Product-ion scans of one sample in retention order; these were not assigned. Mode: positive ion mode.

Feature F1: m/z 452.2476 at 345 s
443.6887, 126 / 436.0116, 79 / 435.2176, 409 / 434.3355, 1000 / 433.4083, 149 / 422.3345, 96 / 420.3683, 61 / 410.4095, 64 / 407.2745, 57 / 394.2407, 147 / 392.2710, 81 / 388.9295, 71 / 378.2994, 82 / 322.2076, 64 / 157.1219, 83 / 123.0572, 75 / 113.0434, 167 / 99.0934, 117

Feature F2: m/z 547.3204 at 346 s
538.3092, 136 / 530.3851, 673 / 529.2996, 1000 / 519.6136, 122 / 512.3026, 331 / 489.2661, 378 / 487.1703, 323 / 473.3139, 177 / 471.4417, 136 / 470.5306, 181 / 459.2376, 228 / 455.2791, 126 / 417.4042, 466 / 399.1926, 150 / 373.1052, 115 / 362.1318, 112 / 343.2668, 122 / 295.1685, 119

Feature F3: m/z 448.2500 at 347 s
439.5077, 101 / 432.1686, 528 / 431.2565, 1000 / 430.2469, 562 / 413.3779, 325 / 403.1920, 85 / 390.2993, 201 / 388.2213, 115 / 385.3214, 123 / 371.3799, 95 / 318.2068, 286 / 301.2376, 80 / 187.0769, 77 / 169.0503, 259 / 123.1268, 161 / 115.0199, 105 / 113.1239, 125 / 97.0800, 152

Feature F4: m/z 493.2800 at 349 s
485.0298, 114 / 476.3717, 212 / 475.2662, 1000 / 461.3477, 176 / 458.3269, 117 / 457.5384, 85 / 449.3771, 109 / 447.3362, 85 / 435.1634, 528 / 433.2364, 400 / 419.3190, 256 / 417.3250, 149 / 411.2484, 105 / 392.3812, 106 / 363.2381, 78 / 293.2061, 90 / 266.2211, 81 / 123.0837, 94

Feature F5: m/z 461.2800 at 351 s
461.2833, 576 / 444.3340, 466 / 443.3284, 1000 / 426.4314, 85 / 425.3909, 147 / 417.2736, 115 / 403.3394, 290 / 401.2403, 208 / 398.3506, 77 / 387.3826, 227 / 385.3761, 98 / 373.4129, 137 / 345.1312, 86 / 331.2777, 88 / 329.2949, 139 / 313.2212, 89 / 271.1506, 92 / 255.1799, 182

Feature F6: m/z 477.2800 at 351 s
450.7410, 24 / 265.1745, 47 / 263.1618, 30 / 262.9351, 23 / 255.1192, 35 / 233.1497, 116 / 221.1502, 40 / 197.0779, 37 / 195.0971, 28 / 151.0721, 42 / 137.0570, 43 / 126.1551, 24 / 124.0406, 22 / 123.0800, 47 / 123.0415, 50 / 106.8945, 22 / 102.1275, 1000 / 97.0646, 26

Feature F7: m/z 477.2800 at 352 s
460.3113, 776 / 459.2390, 1000 / 447.2516, 370 / 445.3201, 291 / 442.3576, 192 / 441.4051, 191 / 436.6828, 133 / 431.4746, 131 / 419.3987, 353 / 417.3297, 231 / 413.3403, 113 / 403.4020, 132 / 389.3654, 118 / 370.9410, 109 / 347.2328, 127 / 345.2738, 106 / 255.2116, 97 / 251.2337, 97

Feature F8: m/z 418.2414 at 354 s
402.2937, 320 / 401.2433, 1000 / 391.4659, 95 / 384.3438, 232 / 383.3281, 166 / 374.3198, 159 / 363.0508, 86 / 361.3813, 127 / 360.1485, 110 / 359.2280, 140 / 345.2910, 100 / 317.2343, 175 / 293.2766, 312 / 275.1071, 426 / 269.1927, 74 / 223.1674, 86 / 157.1675, 99 / 127.1299, 312

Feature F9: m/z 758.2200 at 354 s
503.1058, 116 / 474.9949, 53 / 429.0869, 304 / 415.0350, 533 / 359.0274, 598 / 355.0687, 498 / 344.9753, 83 / 341.0168, 291 / 299.0608, 1000 / 295.1013, 40 / 285.0081, 68 / 281.0503, 581 / 239.0938, 205 / 225.0419, 241 / 221.0834, 320 / 167.0546, 124 / 149.0443, 455 / 147.0652, 33

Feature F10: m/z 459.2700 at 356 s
442.2215, 667 / 441.4192, 1000 / 427.2838, 151 / 424.3193, 178 / 423.3288, 118 / 415.1854, 105 / 403.3274, 244 / 401.2009, 362 / 399.3354, 230 / 385.4078, 184 / 371.2741, 250 / 329.2374, 326 / 327.3040, 107 / 271.2965, 129 / 269.2580, 294 / 255.2089, 133 / 211.2211, 109 / 197.1300, 117

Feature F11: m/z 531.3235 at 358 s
514.3560, 494 / 513.3859, 1000 / 500.8946, 102 / 499.3228, 106 / 496.2179, 152 / 488.3630, 156 / 486.8127, 148 / 473.3287, 361 / 471.3171, 415 / 470.1118, 92 / 457.3095, 170 / 455.4090, 159 / 443.2386, 226 / 401.2798, 274 / 399.2513, 302 / 341.0892, 212 / 339.2111, 96 / 271.1338, 89

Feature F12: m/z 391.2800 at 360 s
374.2593, 223 / 373.2913, 1000 / 359.2737, 29 / 356.2914, 46 / 355.3205, 91 / 347.2908, 33 / 345.3309, 41 / 334.3411, 25 / 333.3508, 43 / 331.0958, 107 / 313.1916, 22 / 307.2665, 66 / 289.2702, 183 / 279.1913, 805 / 261.2689, 135 / 251.1926, 23 / 167.0766, 176 / 149.0012, 765

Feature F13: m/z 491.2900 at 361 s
474.3424, 290 / 473.4181, 1000 / 472.7253, 101 / 461.4169, 100 / 459.3666, 254 / 456.3571, 284 / 447.0628, 130 / 433.2632, 211 / 431.2510, 298 / 429.2806, 111 / 416.3148, 136 / 415.3781, 112 / 403.2894, 163 / 375.2547, 110 / 321.2380, 97 / 317.3474, 130 / 309.2962, 209 / 284.1178, 109

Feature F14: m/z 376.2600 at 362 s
376.2622, 528 / 360.0658, 26 / 359.1613, 1000 / 358.2848, 156 / 341.1422, 145 / 316.3252, 23 / 302.3143, 26 / 299.2396, 34 / 293.2533, 27 / 267.0740, 16 / 251.1487, 16 / 209.1415, 175 / 191.0654, 31 / 173.1530, 22 / 156.9887, 48 / 113.0825, 26 / 109.1018, 17 / 99.1127, 20

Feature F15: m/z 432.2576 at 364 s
415.3030, 1000 / 414.3087, 190 / 397.3812, 129 / 396.2296, 39 / 387.3702, 81 / 381.2946, 94 / 369.3990, 58 / 357.3973, 50 / 355.3359, 61 / 344.2037, 84 / 322.9731, 256 / 321.9552, 67 / 320.9500, 313 / 319.0353, 96 / 302.2368, 124 / 227.1095, 36 / 211.1402, 48 / 123.0958, 44

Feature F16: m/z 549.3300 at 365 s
532.3693, 148 / 531.3414, 1000 / 517.4070, 89 / 514.4024, 193 / 503.1780, 73 / 491.4698, 423 / 489.3223, 142 / 474.3711, 65 / 473.4350, 120 / 464.2692, 94 / 462.3781, 63 / 461.3857, 104 / 447.2359, 67 / 419.3292, 97 / 359.1635, 94 / 357.2701, 56 / 343.2242, 56 / 269.1017, 75

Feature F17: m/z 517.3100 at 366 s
517.3090, 692 / 500.4620, 565 / 499.4294, 1000 / 482.4236, 208 / 473.2000, 190 / 459.3258, 264 / 457.2398, 409 / 443.3253, 256 / 441.3493, 172 / 405.2651, 132 / 397.2973, 128 / 387.3381, 267 / 356.3742, 152 / 327.3886, 189 / 311.3880, 131 / 283.2122, 135 / 271.1494, 132 / 269.2934, 231

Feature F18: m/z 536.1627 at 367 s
503.1065, 29 / 415.0350, 432 / 359.0273, 165 / 355.0688, 25 / 344.9749, 203 / 341.0165, 77 / 326.9641, 44 / 299.0607, 1000 / 297.0813, 13 / 283.0299, 13 / 281.0501, 562 / 239.0938, 67 / 225.0421, 37 / 223.0627, 100 / 221.0832, 94 / 167.0548, 150 / 149.0443, 490 / 147.0650, 20

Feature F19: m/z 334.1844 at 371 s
317.1705, 896 / 316.2416, 1000 / 299.2354, 179 / 274.2713, 274 / 250.2408, 273 / 204.1127, 166 / 171.1766, 419 / 169.0382, 280 / 167.1123, 209 / 157.0654, 234 / 149.1544, 232 / 123.0629, 152 / 115.1257, 256 / 113.1260, 202 / 109.0929, 180 / 101.0665, 379 / 99.1146, 275 / 97.1357, 386

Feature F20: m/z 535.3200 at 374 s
519.2619, 599 / 518.3773, 161 / 517.3768, 1000 / 503.3011, 507 / 499.4098, 175 / 477.3915, 505 / 475.3568, 279 / 461.3349, 210 / 459.3831, 337 / 447.4064, 137 / 441.4113, 143 / 419.0652, 143 / 415.4963, 136 / 405.3452, 180 / 353.2521, 356 / 344.9129, 168 / 327.2348, 149 / 255.1908, 124

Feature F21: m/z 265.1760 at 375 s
248.2415, 49 / 247.2501, 1000 / 233.1919, 357 / 223.2304, 103 / 221.0508, 64 / 219.1807, 257 / 207.2354, 108 / 206.1741, 39 / 205.1289, 151 / 201.2328, 55 / 195.2132, 99 / 189.2248, 66 / 165.1101, 46 / 159.1971, 42 / 151.1259, 46 / 149.1559, 82 / 137.1722, 44 / 123.0329, 49

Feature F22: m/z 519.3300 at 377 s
503.3109, 261 / 502.3481, 312 / 501.3502, 1000 / 497.2656, 106 / 487.4293, 98 / 484.3421, 258 / 483.4412, 209 / 475.1976, 117 / 473.3354, 102 / 461.3071, 453 / 459.2571, 203 / 443.3350, 231 / 435.1270, 96 / 389.4021, 95 / 349.2169, 114 / 329.3733, 99 / 255.1660, 96 / 213.1720, 102

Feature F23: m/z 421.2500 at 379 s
421.2448, 572 / 412.4787, 92 / 404.1808, 320 / 403.2778, 1000 / 389.4378, 108 / 386.1408, 92 / 385.3342, 84 / 377.1112, 75 / 376.2748, 524 / 375.3118, 131 / 363.3906, 226 / 361.2362, 364 / 357.3988, 84 / 333.2270, 157 / 291.2779, 93 / 277.3073, 80 / 265.1850, 137 / 154.9919, 172

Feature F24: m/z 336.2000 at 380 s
319.2456, 288 / 318.2208, 1000 / 308.2657, 102 / 285.3142, 42 / 278.3035, 60 / 276.1989, 47 / 252.2195, 131 / 243.0570, 42 / 223.1444, 40 / 222.1196, 93 / 206.2652, 48 / 164.1934, 39 / 137.1535, 45 / 136.1810, 39 / 131.1680, 37 / 123.0677, 79 / 115.1296, 65 / 101.1001, 36

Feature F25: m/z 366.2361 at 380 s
353.9434, 219 / 348.2605, 255 / 348.2149, 834 / 334.1005, 196 / 330.2044, 604 / 306.0341, 230 / 248.7308, 224 / 242.0972, 222 / 213.2476, 216 / 194.1057, 244 / 164.1052, 667 / 123.0797, 247 / 101.0592, 1000 / 93.0721, 160

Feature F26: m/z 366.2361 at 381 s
349.3489, 623 / 348.3404, 1000 / 334.2971, 97 / 332.3600, 62 / 330.2310, 62 / 324.2794, 69 / 323.0967, 46 / 322.0498, 64 / 313.2613, 62 / 308.3175, 84 / 306.1644, 295 / 302.8958, 50 / 292.3090, 59 / 279.2029, 104 / 266.1837, 57 / 265.2490, 92 / 123.1263, 81 / 99.0015, 61

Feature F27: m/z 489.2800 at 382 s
480.8774, 127 / 472.3776, 369 / 471.3065, 1000 / 467.1827, 94 / 457.1753, 112 / 454.3142, 274 / 445.2566, 104 / 429.2076, 283 / 415.3228, 124 / 402.1433, 143 / 401.1016, 141 / 387.2677, 91 / 385.1473, 87 / 359.3477, 107 / 357.1904, 113 / 328.2726, 186 / 327.2990, 108 / 251.2503, 95

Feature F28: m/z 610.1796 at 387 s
489.0535, 19 / 418.9937, 76 / 415.0347, 96 / 400.9832, 109 / 373.0797, 21 / 359.0260, 12 / 355.0683, 1000 / 344.9750, 48 / 339.0360, 12 / 299.0605, 214 / 285.0085, 279 / 281.0500, 112 / 266.9977, 29 / 239.0938, 166 / 225.0418, 26 / 221.0832, 250 / 167.0547, 46 / 149.0442, 158

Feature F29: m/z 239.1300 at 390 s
222.1139, 82 / 221.1464, 1000 / 211.1208, 86 / 207.1886, 40 / 197.1955, 63 / 195.1569, 49 / 193.1348, 172 / 181.1667, 157 / 179.1845, 162 / 177.1298, 73 / 165.1129, 67 / 163.0739, 203 / 151.1500, 40 / 137.1216, 40 / 133.0468, 154 / 127.0746, 36 / 123.1015, 124 / 111.1442, 49

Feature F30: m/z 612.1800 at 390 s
491.0540, 51 / 420.9909, 60 / 417.0338, 130 / 402.9814, 80 / 357.0662, 1000 / 356.0688, 396 / 355.0684, 622 / 301.0576, 116 / 300.0599, 54 / 299.0607, 131 / 287.0054, 81 / 285.0082, 104 / 281.0498, 78 / 239.0938, 147 / 223.0795, 81 / 222.0840, 70 / 221.0832, 205 / 149.0441, 144

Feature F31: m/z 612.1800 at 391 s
595.2944, 88 / 594.5944, 51 / 593.7738, 26 / 579.2742, 102 / 577.5161, 21 / 552.3696, 24 / 417.1267, 23 / 373.1769, 60 / 372.2086, 16 / 371.1398, 42 / 357.0787, 1000 / 356.0775, 396 / 355.0574, 625 / 283.1016, 68 / 281.0088, 46 / 269.0133, 19 / 222.1321, 30 / 221.0501, 62

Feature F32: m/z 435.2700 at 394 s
417.2587, 44 / 390.2513, 29 / 386.4294, 28 / 373.3099, 32 / 372.2257, 235 / 340.0990, 31 / 322.9153, 54 / 246.0222, 30 / 212.9459, 130 / 212.1896, 31 / 210.9494, 323 / 208.9522, 89 / 155.0687, 29 / 147.8398, 31 / 140.1380, 32 / 111.8858, 30 / 98.9838, 1000 / 97.0647, 35

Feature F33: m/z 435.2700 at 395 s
418.2547, 299 / 417.2437, 1000 / 407.1996, 72 / 403.3050, 75 / 399.3488, 174 / 391.1511, 114 / 390.2334, 181 / 389.3614, 77 / 377.1581, 124 / 375.1207, 262 / 372.3873, 354 / 361.3953, 103 / 347.3645, 74 / 324.9665, 246 / 322.8629, 629 / 321.0545, 251 / 295.2179, 106 / 210.9977, 86

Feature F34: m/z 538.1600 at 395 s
505.1039, 241 / 417.0333, 1000 / 416.0355, 162 / 415.0333, 110 / 361.0249, 220 / 346.9734, 157 / 343.0143, 121 / 301.0580, 978 / 300.0612, 355 / 299.0606, 853 / 283.0474, 522 / 282.0506, 209 / 281.0503, 511 / 223.0655, 99 / 221.0837, 103 / 167.0548, 170 / 151.0409, 182 / 149.0443, 609

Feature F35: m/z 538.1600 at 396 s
521.9196, 36 / 521.2327, 1000 / 520.5273, 134 / 519.3190, 11 / 506.1384, 10 / 505.1938, 342 / 504.3789, 18 / 503.4018, 18 / 480.4169, 16 / 283.0785, 113 / 282.1181, 39 / 281.0729, 79

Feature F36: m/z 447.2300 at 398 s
431.9504, 64 / 431.1318, 1000 / 430.3701, 220 / 429.2766, 314 / 412.3005, 38 / 411.3596, 56 / 403.2004, 44 / 394.1440, 32 / 389.2707, 88 / 388.2449, 64 / 387.3026, 137 / 370.3203, 37 / 333.2232, 31 / 317.3109, 51 / 307.0873, 68 / 289.1661, 153 / 167.0400, 35 / 141.1342, 56

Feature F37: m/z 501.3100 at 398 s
477.4213, 102 / 441.1181, 240 / 367.0874, 133 / 309.1662, 119 / 295.1489, 247 / 261.0434, 141 / 255.1188, 353 / 253.1400, 144 / 239.1242, 122 / 197.0774, 178 / 181.0834, 128 / 179.1046, 110 / 160.9189, 94 / 141.9647, 109 / 137.0570, 128 / 123.0408, 264 / 106.8962, 116 / 102.0908, 1000

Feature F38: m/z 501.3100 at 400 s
484.4088, 908 / 483.3243, 1000 / 466.3122, 198 / 465.2327, 130 / 456.8925, 131 / 443.3131, 425 / 442.1850, 210 / 441.2991, 628 / 425.4412, 118 / 406.3106, 75 / 371.1579, 215 / 369.3083, 178 / 367.3803, 105 / 313.2588, 133 / 295.2514, 161 / 269.2132, 72 / 255.2109, 142 / 253.1322, 81

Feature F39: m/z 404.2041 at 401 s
388.2036, 41 / 387.2270, 1000 / 386.3630, 221 / 376.4596, 14 / 369.1453, 114 / 360.2642, 19 / 359.3130, 28 / 344.2910, 24 / 341.2210, 36 / 327.2265, 30 / 325.2185, 18 / 322.9672, 14 / 319.2700, 17 / 169.1223, 15 / 157.0891, 22 / 113.0114, 14 / 99.0723, 32 / 97.1079, 13

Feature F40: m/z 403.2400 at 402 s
386.3727, 715 / 385.2129, 1000 / 371.3231, 85 / 367.3478, 160 / 361.4081, 131 / 345.2809, 145 / 344.2634, 84 / 343.2374, 316 / 329.2802, 214 / 327.2311, 91 / 325.2973, 100 / 315.1548, 151 / 303.2228, 86 / 283.2466, 133 / 273.1362, 90 / 271.2463, 195 / 197.1881, 130 / 183.2321, 105

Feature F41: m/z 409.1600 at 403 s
392.4155, 156 / 391.3151, 1000 / 390.3659, 168 / 374.2874, 112 / 373.3316, 106 / 365.1286, 68 / 363.3360, 87 / 351.2654, 162 / 349.2865, 302 / 335.2690, 72 / 333.3592, 116 / 321.2577, 99 / 309.2615, 132 / 293.2349, 279 / 292.2715, 252 / 291.2846, 75 / 279.2833, 68 / 277.1745, 68

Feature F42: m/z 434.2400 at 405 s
417.2795, 1000 / 416.2740, 689 / 399.2831, 360 / 389.2586, 733 / 388.4016, 161 / 383.2617, 205 / 376.4614, 129 / 374.3381, 139 / 357.3970, 97 / 325.1181, 115 / 323.9993, 134 / 323.0295, 427 / 321.0191, 326 / 304.2524, 99 / 283.2930, 95 / 141.1721, 100 / 113.1169, 95 / 99.1225, 151

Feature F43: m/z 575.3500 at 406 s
558.3327, 814 / 557.3612, 1000 / 543.4225, 176 / 540.4568, 259 / 539.3828, 215 / 531.1659, 152 / 517.3422, 659 / 515.2657, 474 / 499.2859, 426 / 490.1454, 149 / 481.3943, 164 / 461.2945, 142 / 445.3517, 251 / 443.3175, 118 / 387.3311, 120 / 255.1335, 115 / 253.2562, 124 / 251.2323, 206

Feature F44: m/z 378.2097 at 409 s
361.2859, 1000 / 360.2650, 805 / 318.1625, 284 / 248.1763, 923 / 231.1460, 225 / 168.9703, 189 / 157.1403, 185 / 155.0650, 239 / 142.1381, 232 / 141.0254, 267 / 123.0848, 524 / 115.0242, 776 / 113.0006, 655 / 111.0615, 270 / 101.1258, 537 / 99.0291, 705 / 97.1029, 600 / 95.1066, 329

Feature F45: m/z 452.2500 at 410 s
435.3152, 484 / 434.4382, 1000 / 433.7943, 181 / 420.2334, 86 / 417.3248, 107 / 416.3997, 214 / 395.1675, 88 / 394.3575, 159 / 392.1024, 202 / 390.3479, 89 / 378.3973, 103 / 375.3528, 100 / 334.3357, 85 / 247.1762, 121 / 204.1291, 134 / 123.1085, 127 / 113.0368, 211 / 99.0576, 122

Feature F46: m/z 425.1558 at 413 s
425.1584, 1000 / 408.1811, 49 / 407.1412, 553 / 395.3368, 30 / 393.3694, 45 / 390.2889, 21 / 389.2859, 49 / 379.3252, 37 / 367.3024, 75 / 365.2146, 109 / 351.3609, 48 / 339.1865, 25 / 327.3032, 23 / 325.2210, 30 / 311.2009, 21 / 295.2055, 56 / 177.0716, 24 / 123.0716, 35

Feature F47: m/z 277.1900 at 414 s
260.1696, 194 / 259.1430, 1000 / 249.1572, 159 / 242.1429, 46 / 241.2475, 135 / 235.2132, 108 / 233.0919, 62 / 231.1538, 155 / 221.0793, 109 / 219.1456, 106 / 217.2614, 88 / 205.1165, 98 / 203.1386, 336 / 189.2035, 47 / 149.0407, 97 / 146.1583, 99 / 137.1637, 54 / 132.1577, 65

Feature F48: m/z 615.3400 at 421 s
598.3901, 443 / 597.5386, 1000 / 582.2231, 241 / 579.6803, 237 / 571.0437, 293 / 557.3260, 318 / 556.4518, 280 / 555.2482, 420 / 539.3192, 244 / 485.3310, 436 / 483.3434, 300 / 467.2117, 295 / 425.5186, 237 / 359.2299, 254 / 358.0650, 654 / 357.1053, 496 / 353.2727, 230 / 295.1477, 312

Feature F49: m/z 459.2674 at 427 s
442.2925, 609 / 441.3992, 1000 / 427.3814, 154 / 424.4449, 91 / 423.2273, 99 / 403.2871, 166 / 401.2425, 212 / 399.1885, 234 / 385.2490, 111 / 382.3871, 90 / 371.3317, 131 / 329.2535, 101 / 327.1222, 135 / 311.2907, 101 / 269.2105, 108 / 255.1592, 96 / 241.2274, 103 / 197.1648, 94

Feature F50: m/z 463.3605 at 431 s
463.3555, 102 / 454.4096, 19 / 446.1725, 327 / 445.3345, 170 / 444.3364, 16 / 428.2697, 22 / 427.3291, 24 / 421.4203, 12 / 419.2184, 12 / 405.3401, 54 / 403.3177, 53 / 401.3761, 13 / 388.2574, 12 / 377.3593, 20 / 376.2941, 1000 / 375.1867, 14 / 363.3763, 12 / 333.3167, 12

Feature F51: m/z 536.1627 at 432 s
503.1057, 29 / 415.0351, 468 / 359.0273, 156 / 355.0691, 21 / 344.9750, 214 / 341.0167, 81 / 326.9644, 45 / 309.2016, 17 / 299.0608, 1000 / 297.0817, 17 / 281.0502, 610 / 239.0940, 67 / 225.0421, 36 / 223.0627, 102 / 221.0833, 101 / 167.0549, 164 / 149.0443, 524 / 147.0652, 23

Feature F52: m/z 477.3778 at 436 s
477.3832, 79 / 460.2514, 146 / 459.3126, 201 / 458.5592, 21 / 445.4362, 31 / 442.3873, 21 / 441.3184, 36 / 419.2738, 49 / 417.2811, 24 / 415.2579, 23 / 403.3469, 25 / 400.2802, 24 / 399.2317, 19 / 376.3092, 236 / 335.2257, 20 / 291.3085, 26 / 215.1808, 18 / 102.0772, 1000

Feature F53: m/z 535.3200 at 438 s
519.2537, 837 / 518.2943, 218 / 517.3640, 1000 / 503.3984, 588 / 500.4647, 128 / 477.3824, 315 / 475.3030, 244 / 459.2909, 233 / 447.3740, 129 / 435.4291, 111 / 419.2652, 144 / 405.3547, 172 / 403.3307, 119 / 349.3204, 127 / 329.2991, 130 / 309.3434, 333 / 281.1833, 173 / 267.2321, 139

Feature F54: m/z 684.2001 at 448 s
667.3261, 24 / 666.4397, 19 / 649.4998, 16 / 624.3661, 13 / 445.1711, 25 / 430.2061, 13 / 429.1523, 1000 / 371.0914, 11 / 355.1101, 170 / 341.0481, 122 / 295.2032, 10 / 281.0268, 17 / 221.0803, 17

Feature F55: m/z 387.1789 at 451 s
370.3272, 19 / 369.1801, 83 / 331.1452, 161 / 281.1275, 688 / 265.1122, 123 / 263.1151, 211 / 245.1071, 73 / 241.1818, 42 / 233.1153, 63 / 203.1761, 41 / 187.0910, 75 / 145.0328, 48 / 137.0789, 34 / 126.9921, 159 / 119.0453, 56 / 109.0203, 21 / 105.0890, 1000 / 96.9788, 38

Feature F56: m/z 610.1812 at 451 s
489.0530, 24 / 418.9938, 73 / 415.0349, 105 / 400.9833, 100 / 373.0794, 19 / 359.0274, 15 / 355.0685, 1000 / 344.9750, 49 / 299.0607, 207 / 285.0086, 285 / 281.0502, 119 / 268.9771, 12 / 266.9977, 31 / 239.0939, 174 / 225.0422, 27 / 221.0834, 238 / 167.0546, 49 / 149.0443, 171

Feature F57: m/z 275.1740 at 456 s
258.1432, 518 / 257.2339, 935 / 247.2337, 112 / 243.1799, 143 / 240.1716, 115 / 239.1380, 64 / 233.1699, 58 / 231.1859, 60 / 229.2899, 220 / 219.1529, 1000 / 217.1102, 93 / 215.1445, 367 / 201.1300, 65 / 189.2326, 78 / 165.0893, 49 / 153.0745, 37 / 149.0386, 43 / 109.1196, 34

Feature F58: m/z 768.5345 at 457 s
751.2899, 485 / 750.4867, 1000 / 733.5863, 695 / 725.6476, 435 / 725.0361, 606 / 710.5587, 495 / 708.9738, 263 / 638.3071, 312 / 627.7993, 505 / 579.8903, 362 / 577.8632, 299 / 520.4410, 320 / 510.5314, 479 / 487.1678, 246 / 390.2982, 246 / 351.2149, 262 / 195.1902, 284 / 179.1877, 276

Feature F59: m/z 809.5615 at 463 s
792.7988, 728 / 791.7737, 997 / 777.4797, 326 / 774.7937, 339 / 765.2767, 453 / 751.5737, 594 / 749.6475, 512 / 733.1167, 349 / 722.5255, 477 / 715.6393, 390 / 697.5353, 509 / 679.6464, 779 / 624.7625, 432 / 623.4241, 442 / 531.4237, 377 / 525.3250, 1000 / 503.1819, 325 / 385.0648, 372

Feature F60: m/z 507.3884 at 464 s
498.8300, 33 / 490.2971, 95 / 489.3091, 382 / 472.3864, 33 / 471.4580, 36 / 463.0851, 31 / 462.3549, 29 / 449.4628, 105 / 447.4412, 114 / 416.9743, 28 / 395.2739, 27 / 377.2657, 39 / 376.2764, 69 / 347.2445, 26 / 279.1999, 28 / 235.0964, 25 / 132.1098, 1000 / 130.1285, 59

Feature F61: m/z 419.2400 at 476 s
403.1511, 89 / 402.2592, 1000 / 401.3179, 541 / 387.3206, 56 / 384.3253, 41 / 383.4044, 55 / 376.4032, 69 / 373.4300, 50 / 363.2738, 67 / 361.1233, 126 / 359.2655, 134 / 345.2017, 136 / 293.2125, 138 / 275.2411, 287 / 269.1300, 41 / 149.1086, 71 / 127.1319, 107 / 85.0439, 72

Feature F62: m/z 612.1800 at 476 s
420.9906, 92 / 417.0324, 115 / 402.9809, 140 / 357.0664, 1000 / 356.0692, 379 / 355.0686, 646 / 301.0579, 176 / 300.0599, 86 / 299.0607, 198 / 287.0057, 200 / 286.0090, 120 / 285.0087, 262 / 283.0472, 78 / 281.0504, 111 / 239.0941, 224 / 223.0794, 111 / 221.0833, 285 / 149.0443, 249

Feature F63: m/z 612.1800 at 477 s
595.3468, 112 / 594.4957, 54 / 593.7084, 13 / 579.3105, 81 / 417.1953, 14 / 373.1582, 87 / 372.1374, 24 / 371.1808, 30 / 357.7884, 23 / 357.1101, 1000 / 356.1271, 351 / 355.1118, 506 / 283.1076, 29 / 282.0788, 16 / 281.0955, 48 / 223.1201, 20 / 222.0605, 19 / 221.1171, 46

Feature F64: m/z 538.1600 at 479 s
417.0330, 767 / 416.0362, 123 / 415.0345, 99 / 361.0239, 193 / 346.9729, 281 / 344.9751, 104 / 301.0576, 1000 / 300.0610, 385 / 299.0605, 852 / 283.0473, 503 / 282.0506, 227 / 281.0501, 466 / 223.0634, 112 / 221.0835, 104 / 167.0548, 228 / 151.0409, 214 / 150.0432, 104 / 149.0443, 753

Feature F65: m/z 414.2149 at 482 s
397.8741, 135 / 397.2144, 1000 / 396.3159, 546 / 395.4198, 108 / 379.2962, 210 / 369.2714, 169 / 355.2158, 65 / 354.2064, 127 / 353.1949, 102 / 351.2607, 170 / 337.2775, 92 / 326.7827, 122 / 311.1849, 44 / 274.3295, 39 / 255.1985, 102 / 239.1861, 39 / 212.1480, 51 / 209.1550, 41

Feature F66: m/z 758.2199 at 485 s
475.0015, 50 / 429.0864, 141 / 415.0352, 482 / 400.9849, 39 / 359.0274, 726 / 355.0684, 448 / 344.9750, 191 / 341.0167, 330 / 326.9659, 50 / 299.0608, 1000 / 285.0088, 173 / 281.0504, 552 / 239.0938, 244 / 225.0421, 342 / 221.0834, 379 / 184.0718, 62 / 167.0550, 215 / 149.0444, 628

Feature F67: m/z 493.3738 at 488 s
476.3776, 97 / 475.3766, 315 / 458.2993, 31 / 457.3665, 55 / 449.2386, 37 / 447.3552, 45 / 435.3817, 114 / 433.3209, 94 / 431.2228, 60 / 419.3355, 71 / 417.4535, 32 / 408.3423, 28 / 378.7617, 35 / 377.3896, 31 / 376.2857, 112 / 337.3152, 29 / 251.2195, 31 / 118.1488, 1000

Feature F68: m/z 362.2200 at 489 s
345.2113, 1000 / 344.3006, 386 / 327.2681, 141 / 318.7505, 70 / 317.3920, 121 / 316.2912, 68 / 302.2120, 119 / 299.2195, 158 / 285.2516, 67 / 284.1591, 55 / 277.1634, 64 / 211.2146, 55 / 169.1893, 52 / 156.8859, 83 / 141.1147, 63 / 123.1076, 66 / 112.9486, 112 / 99.0740, 152

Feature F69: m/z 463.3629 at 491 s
446.3876, 65 / 445.3733, 17 / 420.3926, 15 / 416.1739, 26 / 402.3605, 12 / 390.3345, 13 / 379.1941, 23 / 378.4142, 12 / 377.3325, 1000 / 376.3246, 919 / 334.2673, 11 / 328.6537, 11 / 327.2524, 13

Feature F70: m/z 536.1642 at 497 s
503.1063, 34 / 415.0355, 445 / 359.0277, 159 / 355.0696, 20 / 344.9754, 206 / 341.0171, 74 / 326.9644, 43 / 299.0611, 1000 / 297.0829, 16 / 283.0290, 11 / 281.0505, 584 / 239.0942, 68 / 225.0424, 34 / 223.0629, 107 / 221.0835, 103 / 167.0551, 152 / 149.0445, 499 / 147.0652, 24

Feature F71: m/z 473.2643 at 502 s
456.3298, 883 / 455.5285, 1000 / 454.7295, 185 / 438.3873, 190 / 437.3967, 356 / 430.4253, 117 / 429.2001, 227 / 414.3041, 140 / 413.1979, 347 / 412.5027, 151 / 401.2296, 209 / 399.3218, 176 / 397.3512, 116 / 385.3594, 113 / 371.0963, 122 / 311.3090, 124 / 303.2606, 129 / 283.0177, 169

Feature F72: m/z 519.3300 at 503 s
503.2298, 210 / 502.3542, 314 / 501.3509, 1000 / 483.7396, 164 / 475.5544, 134 / 473.3821, 82 / 461.4209, 276 / 459.2564, 349 / 456.1652, 100 / 443.3150, 117 / 431.2907, 142 / 417.3830, 77 / 389.3133, 106 / 387.2483, 88 / 383.3443, 78 / 327.2373, 94 / 281.1275, 201 / 144.1444, 206

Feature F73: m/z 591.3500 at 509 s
574.4199, 492 / 573.4370, 1000 / 547.2673, 121 / 545.4272, 165 / 533.4672, 264 / 531.6042, 159 / 530.9930, 215 / 515.3801, 143 / 514.3790, 117 / 506.0423, 112 / 503.4162, 238 / 497.2170, 120 / 493.2903, 108 / 461.3387, 403 / 401.3638, 106 / 383.3597, 116 / 307.3755, 138 / 211.1655, 124

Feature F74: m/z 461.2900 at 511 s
450.3047, 146 / 444.2703, 856 / 443.2535, 1000 / 429.3703, 95 / 416.2942, 586 / 415.4413, 153 / 410.4124, 84 / 401.1732, 331 / 389.2720, 103 / 387.2323, 146 / 384.4466, 121 / 374.3523, 356 / 357.2046, 98 / 341.3489, 102 / 329.3374, 177 / 271.2078, 88 / 269.2238, 86 / 237.2182, 89

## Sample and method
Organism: Homo sapiens
Instrument: LTQ Orbitrap Velos
This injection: treatment: icMERS-CoV infection; method: lipidomics LC-MS/MS, HSST3 column, positive mode; time: 36 h; material: primary lung fibroblasts
Project: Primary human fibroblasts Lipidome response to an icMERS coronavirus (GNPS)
